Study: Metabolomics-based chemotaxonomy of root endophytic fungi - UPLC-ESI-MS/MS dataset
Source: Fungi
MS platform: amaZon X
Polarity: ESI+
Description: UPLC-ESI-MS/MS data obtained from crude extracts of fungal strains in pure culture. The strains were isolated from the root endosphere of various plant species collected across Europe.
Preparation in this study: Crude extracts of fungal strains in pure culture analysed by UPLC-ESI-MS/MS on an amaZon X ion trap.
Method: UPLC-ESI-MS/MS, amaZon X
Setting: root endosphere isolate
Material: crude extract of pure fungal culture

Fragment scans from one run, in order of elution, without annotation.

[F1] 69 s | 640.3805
185.945 8
196.093 100
197.105 9
200.928 7
214.108 57
215.239 9
425.859 6
427.275 50
428.209 16
438.084 6
444.956 9
510.178 6
527.050 14
527.280 32
528.222 25
567.053 7
567.347 7
576.292 7
577.000 12
578.065 7
579.142 10
579.905 7
583.366 7
612.325 18
613.305 8
620.661 10
620.901 8
622.263 22

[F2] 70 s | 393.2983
149.052 11
166.941 8
173.070 7
183.165 6
211.078 9
213.118 7
250.971 7
267.187 12
268.150 100
269.100 14
277.153 6
281.157 14
309.206 7
324.329 6
327.741 8
335.184 15
346.084 7
350.176 7
352.697 6
357.019 6
371.398 9
372.117 8
373.134 9
374.080 9
375.048 20
375.335 6
376.336 8
377.205 21

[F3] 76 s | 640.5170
186.065 10
196.101 100
214.104 58
215.004 8
220.928 8
228.226 8
268.162 8
427.235 24
427.405 9
428.296 10
453.178 6
497.428 7
527.235 60
527.962 7
528.204 17
576.893 8
577.965 7
581.330 7
590.459 7
593.014 7
600.217 6
602.910 12
603.709 8
604.981 8
612.228 9
621.319 8
621.930 21
626.148 7

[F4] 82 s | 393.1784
147.084 8
148.948 50
185.037 7
195.074 8
197.042 8
199.110 8
241.160 8
249.114 11
251.086 9
265.136 13
267.125 55
268.137 100
269.158 41
279.056 24
280.780 7
281.175 14
309.991 10
335.171 34
352.248 10
358.093 9
371.714 12
372.303 8
374.085 15
374.345 15
375.251 9
376.047 11
376.240 15
377.311 18

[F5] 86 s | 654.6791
186.053 10
196.050 71
196.239 10
210.124 100
214.043 51
228.141 32
314.210 10
334.959 10
427.262 21
441.229 41
442.339 13
527.267 29
528.262 14
536.803 10
541.119 12
541.452 19
542.125 16
565.863 9
568.053 14
591.114 13
592.007 15
617.129 10
622.241 9
623.272 16
626.362 26
634.854 14
635.121 11
643.730 14

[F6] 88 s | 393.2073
149.007 60
171.061 18
173.073 16
207.084 17
237.078 13
244.178 13
251.117 15
266.235 11
267.040 16
268.127 100
269.184 44
278.991 30
281.082 29
309.053 16
325.804 14
335.351 13
345.960 16
361.932 17
370.037 15
370.397 13
372.870 12
374.019 23
374.287 11
375.001 17
375.363 15
376.120 32
377.279 22
384.026 11

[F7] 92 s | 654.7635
196.113 66
197.055 19
210.140 91
211.205 15
214.066 100
228.080 38
371.178 15
392.838 13
426.684 22
427.185 21
428.150 20
441.161 19
442.258 13
445.155 25
527.211 23
528.055 13
537.960 16
541.179 37
542.299 33
590.038 25
590.745 13
592.084 19
601.897 13
604.962 20
616.787 22
635.031 22
638.325 13
640.256 14

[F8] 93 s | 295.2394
135.147 6
160.990 7
163.102 15
178.970 18
180.993 20
186.915 13
196.146 7
207.834 9
208.120 7
210.110 6
211.053 6
218.092 10
225.959 11
231.123 8
236.085 18
249.085 6
249.981 14
251.867 9
259.089 18
263.248 12
275.201 14
275.892 19
276.239 15
277.068 100
277.971 15
278.199 6
278.740 7
280.306 11

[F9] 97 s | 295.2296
136.946 9
142.053 10
155.112 9
157.147 19
160.053 6
175.105 6
179.036 14
180.993 26
181.102 7
186.972 21
188.022 6
197.022 7
203.022 8
204.986 7
210.053 6
217.191 9
235.147 6
235.990 5
249.837 7
275.112 35
275.966 14
276.209 6
276.742 9
277.142 100
278.016 12
278.170 6
281.053 10
292.770 7

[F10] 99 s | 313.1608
101.077 70
107.105 52
109.105 57
123.102 97
134.996 80
144.934 39
151.033 49
172.199 73
198.084 36
219.096 45
227.138 78
239.169 42
241.959 48
256.111 59
257.079 61
257.282 48
258.161 71
261.981 65
265.892 62
269.833 81
277.022 57
279.179 70
282.897 46
293.181 66
293.975 37
294.947 47
295.177 43
296.262 100

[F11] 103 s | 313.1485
111.000 43
123.020 32
133.086 33
137.155 46
144.973 37
154.088 35
159.088 72
211.034 36
212.865 31
224.988 37
247.131 36
251.094 55
253.055 42
255.069 75
257.280 88
267.196 48
269.129 36
269.957 100
277.093 45
285.085 31
292.967 60
293.205 50
294.295 61
295.151 70
296.237 75
297.178 35
309.866 38
311.213 41

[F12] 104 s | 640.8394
186.119 7
196.096 100
214.076 50
215.160 7
269.138 7
338.188 10
386.897 8
399.183 9
427.210 23
427.414 6
445.195 10
482.056 9
506.755 7
527.224 27
544.553 6
564.955 8
569.397 9
576.651 7
576.999 11
577.178 6
577.841 18
578.885 13
579.290 7
602.897 7
604.895 8
612.333 23
616.678 10
631.709 6

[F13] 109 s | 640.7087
196.084 100
197.078 7
210.103 7
214.047 31
215.061 5
232.053 7
314.116 8
414.700 5
427.218 13
428.346 5
526.648 6
527.230 24
528.237 13
543.741 6
559.958 5
576.334 6
577.096 7
578.053 10
592.977 6
597.971 5
602.997 7
603.985 7
605.864 5
612.223 18
612.911 6
623.648 7
630.061 6
639.141 5

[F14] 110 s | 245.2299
120.084 100
123.084 8
125.065 23
129.943 10
145.084 17
159.112 16
161.063 37
170.022 7
171.021 8
181.079 15
183.042 16
187.131 20
189.041 8
197.083 20
199.102 18
200.085 7
201.069 44
209.112 14
215.063 94
216.135 23
217.064 85
224.178 15
225.014 27
226.013 12
226.738 8
227.049 40
228.142 12
235.116 19

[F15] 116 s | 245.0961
115.022 8
120.071 73
130.091 23
133.053 8
135.046 9
150.964 16
174.178 14
175.866 10
186.157 30
187.110 15
192.803 7
199.143 13
201.038 33
203.116 9
203.865 7
209.146 61
212.084 9
215.048 84
215.237 17
216.127 10
217.076 100
225.083 47
225.161 7
225.966 8
226.224 15
227.096 26
228.084 13
233.084 7

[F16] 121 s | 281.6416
109.107 5
111.144 6
121.108 4
125.144 3
136.996 6
148.065 4
149.091 3
150.112 2
153.010 6
153.973 2
162.175 2
163.127 3
168.015 3
180.003 100
181.068 18
182.063 16
185.142 2
189.053 3
225.045 3
245.244 5
246.166 3
247.243 20
248.140 3
249.002 3
252.168 9
262.058 3
263.136 11
265.185 14

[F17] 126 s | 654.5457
186.034 13
196.107 100
197.000 11
210.117 80
214.094 42
228.164 19
311.131 10
427.257 22
441.279 45
446.024 8
472.909 14
503.082 13
515.023 9
515.491 12
526.947 9
527.261 9
541.284 31
542.242 23
570.929 14
589.879 12
598.741 9
599.712 9
619.974 9
621.336 14
626.339 31
637.273 9
640.236 8
652.928 9

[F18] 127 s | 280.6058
120.061 10
148.045 4
149.023 5
150.034 4
153.032 16
154.137 4
157.077 5
163.047 3
165.032 2
171.167 3
180.011 100
181.092 6
182.051 18
220.972 4
230.953 3
244.045 4
248.985 5
252.124 4
261.157 12
262.169 2
263.019 4
263.285 3
264.009 4
264.945 3

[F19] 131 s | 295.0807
136.997 12
153.143 7
163.207 7
164.928 9
171.022 7
181.065 9
192.924 14
204.999 5
217.100 8
217.772 9
248.046 7
259.104 7
265.022 9
267.117 5
269.913 13
270.834 18
271.120 6
271.910 16
273.774 6
274.982 25
277.070 100
278.079 10
279.993 9
287.876 11
289.065 8
292.678 8

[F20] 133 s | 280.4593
123.039 4
139.131 2
148.043 5
148.989 4
153.022 15
157.101 3
165.130 5
167.077 3
179.087 3
180.025 100
181.019 9
182.075 14
188.053 2
190.959 3
209.116 3
230.095 3
233.099 2
237.135 3
243.123 4
245.160 5
247.981 4
249.091 3
251.146 2
252.115 3
261.134 8
263.096 8
263.926 3
264.970 3

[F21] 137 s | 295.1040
113.008 15
137.036 10
150.083 5
151.075 11
155.022 6
171.116 6
178.209 10
178.996 5
180.975 10
181.175 7
196.188 7
209.916 10
221.033 7
233.020 7
234.053 6
247.991 7
249.866 7
257.740 6
258.027 5
259.050 8
264.995 6
267.147 7
270.987 18
272.867 7
275.111 34
275.959 10
277.093 100
278.095 12

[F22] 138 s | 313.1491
109.077 18
123.120 13
135.064 19
145.053 19
165.061 37
171.052 14
185.103 17
209.022 14
212.022 16
225.022 13
227.084 18
229.227 13
234.102 21
249.054 12
251.117 32
253.040 30
261.960 22
277.161 27
278.348 51
279.929 11
280.179 18
292.903 43
293.089 29
293.268 22
293.997 11
296.325 100
296.991 22
302.149 15

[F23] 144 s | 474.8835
326.003 6
367.992 49
369.005 12
386.028 38
386.998 8
387.990 5
388.984 14
389.944 5
392.786 5
411.021 6
411.972 97
413.000 67
413.937 16
414.957 17
429.989 46
430.985 29
431.984 10
432.974 25
433.919 5
437.943 8
438.124 4
438.877 10
440.010 6
445.796 5
455.002 14
455.943 73
456.974 100
457.951 18

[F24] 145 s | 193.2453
107.147 12
117.147 6
121.022 8
145.847 15
165.091 100
175.115 5
175.959 2
179.991 11
191.010 6

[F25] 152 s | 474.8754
206.904 12
368.021 39
368.949 13
385.995 31
386.141 12
387.031 28
389.056 11
390.026 9
391.045 16
394.017 14
395.081 10
411.113 8
411.998 76
412.983 32
413.987 19
414.917 21
419.253 9
424.977 9
426.208 8
430.036 43
430.945 34
432.895 22
438.003 7
438.922 28
454.902 9
455.938 42
456.914 100
457.989 28

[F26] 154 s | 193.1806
135.112 2
147.115 16
150.116 43
162.897 22
165.066 100
172.995 12
175.049 3
178.928 20

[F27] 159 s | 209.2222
107.051 16
122.992 64
137.173 63
153.084 59
161.080 43
165.084 49
171.178 83
173.051 15
176.053 70
179.046 16
191.078 8
191.991 37
193.943 100

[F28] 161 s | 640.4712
186.167 19
196.106 100
212.116 12
214.053 41
395.881 10
396.931 13
412.862 10
413.227 33
413.963 53
414.260 22
415.042 59
427.228 31
428.198 9
511.867 9
527.192 33
528.335 17
595.985 10
597.839 9
602.960 12
605.782 14
612.294 13
620.822 15
621.143 12
622.817 9
623.063 15
623.605 15
630.681 9
630.958 10

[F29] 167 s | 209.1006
123.115 71
137.053 100
147.041 73
152.942 46
167.084 18
179.022 45
187.772 95
188.960 28
189.991 50
190.192 23
190.982 88
193.066 27

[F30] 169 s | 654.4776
196.105 100
197.019 21
210.119 84
214.056 29
270.835 12
427.150 41
427.962 22
441.247 30
444.866 12
521.210 13
527.287 26
541.300 20
562.195 12
589.781 12
592.839 16
600.805 16
617.190 17
617.758 14
619.793 11
623.525 11
626.455 14
627.304 16
628.241 17
634.957 15
636.039 15
636.764 15
644.785 28
648.178 12

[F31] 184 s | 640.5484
196.095 100
214.121 42
238.151 8
314.085 10
342.148 8
415.161 11
427.251 14
428.344 10
486.789 12
527.217 32
528.287 10
534.120 7
544.410 8
545.742 8
577.053 9
577.980 12
579.086 9
591.367 7
592.342 10
593.935 12
596.335 8
602.984 11
604.171 12
612.329 12
613.273 10
619.657 10
621.823 7
622.197 13

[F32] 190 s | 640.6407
186.036 9
196.098 100
214.080 31
215.093 10
314.163 6
384.922 8
399.109 8
413.173 6
427.243 14
428.219 6
465.054 7
527.248 42
528.341 11
536.891 6
576.152 8
579.056 10
591.282 5
592.986 8
593.956 9
594.216 5
600.763 6
603.132 8
603.776 6
604.833 5
612.361 16
621.500 9
622.059 5
623.014 10

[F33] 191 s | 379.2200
143.164 20
144.022 25
147.991 22
157.118 23
159.084 96
183.022 29
195.044 41
239.013 27
251.045 26
252.104 100
253.204 52
254.129 38
264.897 28
267.055 24
293.139 62
295.276 23
307.198 37
325.992 31
333.305 41
334.012 60
351.198 46
358.971 29
359.322 35
359.984 77
361.219 83
362.257 30
363.209 38
365.915 33

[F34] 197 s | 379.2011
123.147 20
145.123 23
157.959 17
161.084 20
171.079 37
195.066 39
210.928 20
251.116 23
252.149 24
252.834 26
253.134 66
265.185 25
267.063 32
292.172 25
293.148 100
295.140 19
307.287 21
309.132 21
310.037 24
334.064 29
336.959 33
338.804 30
357.151 20
359.965 40
360.427 30
361.122 76
361.897 18
363.205 27

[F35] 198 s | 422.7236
135.104 2
180.013 4
192.976 14
193.991 3
195.008 100
196.015 11
209.061 4
210.995 39
212.013 6
219.056 2
237.077 5
317.151 2
361.148 2
367.016 2
379.127 3
385.057 17
386.005 5
387.002 3
389.040 3
394.931 2
402.668 5
403.055 45
404.039 16
405.047 6
405.291 2
405.948 6
412.022 2
415.178 3

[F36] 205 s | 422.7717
176.995 6
180.024 3
193.044 6
195.020 100
195.994 12
208.989 6
210.990 44
211.948 5
219.047 4
236.984 4
357.040 3
361.100 3
367.075 4
377.010 2
379.173 5
385.017 11
386.017 7
387.091 3
389.052 3
391.953 3
403.043 52
404.058 13
405.036 6
406.015 2

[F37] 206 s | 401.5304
133.054 88
145.050 55
147.118 16
151.029 10
163.058 13
171.007 9
177.055 54
189.019 37
195.018 100
207.073 40
209.037 35
215.024 10
220.873 14
239.089 13
251.112 35
269.068 10
295.113 34
313.098 67
338.993 8
342.943 16
357.172 83
360.021 8
372.981 8
383.110 44
383.765 9
384.217 8
385.133 25
393.397 8

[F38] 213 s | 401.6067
133.052 100
133.988 9
145.047 49
146.972 5
163.080 7
177.067 23
178.054 7
189.051 21
195.058 49
196.066 6
207.035 15
209.005 37
215.025 17
221.036 32
233.119 5
239.076 12
251.076 43
266.991 6
283.164 5
295.102 38
313.115 42
339.126 10
342.107 6
343.057 11
357.118 55
369.005 9
383.086 33
385.071 16

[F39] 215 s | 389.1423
172.116 3
181.008 3
194.968 22
195.990 4
258.988 3
274.004 3
283.032 4
311.016 9
312.155 3
317.011 4
325.022 4
327.061 14
329.038 13
330.015 3
343.103 10
344.007 4
345.066 16
346.107 3
347.035 42
348.025 5
353.020 8
361.045 5
369.081 3
370.180 3
371.020 100
371.232 9
372.053 21
389.146 3

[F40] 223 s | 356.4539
133.067 92
145.049 21
162.996 29
165.102 40
205.066 28
207.027 34
217.010 73
218.048 37
220.051 22
251.064 64
268.996 63
278.959 25
286.995 100
287.959 23
293.059 24
294.147 32
295.023 26
296.169 31
308.983 36
310.063 30
311.033 32
313.166 25
320.991 31
327.045 22
337.041 100
338.067 34
339.048 71
340.123 25

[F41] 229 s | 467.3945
164.897 11
169.022 5
217.115 13
224.897 6
260.960 6
300.896 5
317.240 5
319.992 10
333.156 17
334.913 5
335.152 7
360.991 5
402.991 5
405.929 5
420.990 10
423.222 100
424.206 5
425.135 7
429.272 9
436.491 7
437.241 10
445.679 9
447.339 11
448.204 27
449.254 7
449.952 23
450.163 6
450.925 11

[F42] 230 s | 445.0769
133.058 100
145.075 50
151.045 11
163.061 18
171.032 14
177.072 63
189.046 73
195.117 33
207.048 27
215.077 34
216.950 8
221.100 28
230.914 13
239.087 33
251.082 56
283.138 29
295.089 44
313.135 10
339.137 45
357.146 99
358.237 14
383.049 9
401.208 76
402.153 10
407.023 10
425.011 86
426.000 29
427.090 20

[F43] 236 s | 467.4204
192.928 11
198.942 11
211.084 10
213.066 49
217.102 31
243.115 7
303.958 5
305.116 21
307.147 17
323.958 5
342.022 14
350.052 7
351.896 4
361.397 11
379.118 29
389.178 11
405.159 42
406.055 7
423.135 100
424.115 8
424.304 40
427.022 9
435.055 50
443.710 31
449.330 20
449.835 14
450.121 16
459.416 8

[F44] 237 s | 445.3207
133.089 100
134.038 10
145.014 58
160.901 12
163.017 18
171.074 20
177.101 62
189.018 51
195.127 33
207.085 23
215.094 26
221.126 17
239.132 46
251.172 61
269.193 6
283.099 10
295.098 34
296.070 10
313.110 12
339.158 31
357.173 62
358.226 15
383.130 10
401.172 70
402.209 26
425.019 12
426.011 14
427.184 16

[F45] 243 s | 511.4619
215.023 7
230.865 4
261.303 4
279.085 6
290.896 4
302.866 5
316.897 3
327.880 5
335.116 4
345.178 8
361.058 7
372.990 6
379.211 8
387.459 4
404.303 12
405.119 4
423.106 19
423.318 5
424.252 13
449.046 8
467.220 100
467.712 6
468.237 29
489.447 3
492.233 24
492.804 8
493.150 16
495.085 11

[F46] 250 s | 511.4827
257.178 11
258.897 14
288.896 5
312.089 11
317.163 9
318.209 4
319.084 4
336.178 4
361.241 10
377.209 7
379.053 3
382.149 7
399.334 9
405.068 9
405.338 15
406.151 6
447.084 6
449.303 10
451.178 16
465.335 6
467.228 100
467.470 4
468.174 22
469.229 8
476.990 6
493.154 9
493.868 5
495.022 8

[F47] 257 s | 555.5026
213.084 6
214.053 5
216.866 15
261.116 8
303.147 15
321.147 4
331.365 3
354.927 5
423.181 8
423.407 5
449.140 6
449.271 3
467.178 13
468.179 17
494.178 6
510.210 4
511.149 100
512.214 10
512.651 8
513.239 12
518.147 10
525.020 2
536.991 6
537.308 5
551.959 6

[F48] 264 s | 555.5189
217.053 22
289.959 85
312.116 16
346.115 14
361.022 16
362.210 40
363.085 54
405.209 26
423.121 34
424.209 30
425.022 23
466.116 14
467.116 21
490.991 30
492.897 20
493.208 54
494.555 18
501.959 30
511.219 100
511.416 21
512.147 59
520.117 30
532.209 13
535.902 14
536.086 49
537.928 13
538.154 17
538.645 32

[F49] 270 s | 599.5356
257.079 6
261.178 5
302.991 6
306.178 6
336.900 7
361.024 7
361.222 9
361.991 7
370.959 10
393.303 7
405.085 5
423.215 11
440.022 7
449.287 11
450.125 13
465.366 6
493.212 29
503.959 8
513.053 6
537.308 10
538.271 6
555.266 100
555.991 10
579.873 8
581.029 26
581.302 11
581.870 19
582.926 5

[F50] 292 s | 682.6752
283.119 2
353.026 33
354.033 4
577.190 2
621.326 2
647.240 3
665.287 100
666.236 17
667.313 4

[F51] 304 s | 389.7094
179.010 3
283.043 2
287.078 26
301.059 3
305.050 4
311.036 5
329.081 24
330.041 5
331.117 2
343.101 2
345.152 2
347.064 100
348.095 18
349.133 5
353.019 8
354.050 4
371.060 67
372.051 13
373.015 17
